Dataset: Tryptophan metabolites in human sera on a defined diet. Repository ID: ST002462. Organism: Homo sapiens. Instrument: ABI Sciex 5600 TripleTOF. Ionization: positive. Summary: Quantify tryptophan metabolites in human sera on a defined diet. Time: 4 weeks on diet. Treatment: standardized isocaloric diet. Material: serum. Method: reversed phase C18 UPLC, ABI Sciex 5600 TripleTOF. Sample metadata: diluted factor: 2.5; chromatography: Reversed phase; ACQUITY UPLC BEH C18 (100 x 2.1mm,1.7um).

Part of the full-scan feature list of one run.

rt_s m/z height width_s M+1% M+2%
577 177.076 1.1e2 16 - -
577 175.056 1.0e2 18 - -
577 132.016 9.9e1 28 - -
577 130.098 8.9e1 62 - -
577 161.112 8.3e1 39 - -
577 187.117 7.8e1 21 - -
577 353.236 7.3e1 11 - -
580 155.121 2.7e2 14 - -
580 207.159 2.2e2 25 - -
580 257.166 1.2e2 9 - -
580 249.176 1.0e2 23 - -
580 247.159 6.5e1 39 - -
580 225.281 5.1e1 14 - -
582 305.169 6.3e2 7 - -
582 315.171 5.4e2 9 - -
582 355.150 5.3e2 16 - -
582 111.090 2.5e2 7 - -
582 310.273 2.4e2 9 - -
582 302.174 1.7e2 16 - -
582 281.175 1.5e2 16 - -
582 139.088 1.5e2 16 - -
582 414.232 1.4e2 23 - -
582 211.156 1.2e2 64 - -
582 237.175 1.2e2 23 - -
582 249.135 1.0e2 14 - -
582 239.159 7.4e1 28 - -
582 182.979 5.6e1 18 - -
584 197.101 2.1e2 16 - -
589 357.261 3.6e2 11 - -
589 285.199 2.8e2 9 - -
589 213.133 2.4e2 21 - -
589 264.185 1.9e2 14 - -
589 317.189 1.1e2 16 - -
589 367.313 8.9e1 9 - -
589 265.135 8.3e1 28 - -
589 271.183 6.9e1 23 - -
591 229.168 6.2e2 18 19 -
591 179.128 1.4e2 16 - -
591 83.945 5.3e1 21 - -
593 350.295 7.1e2 25 - -
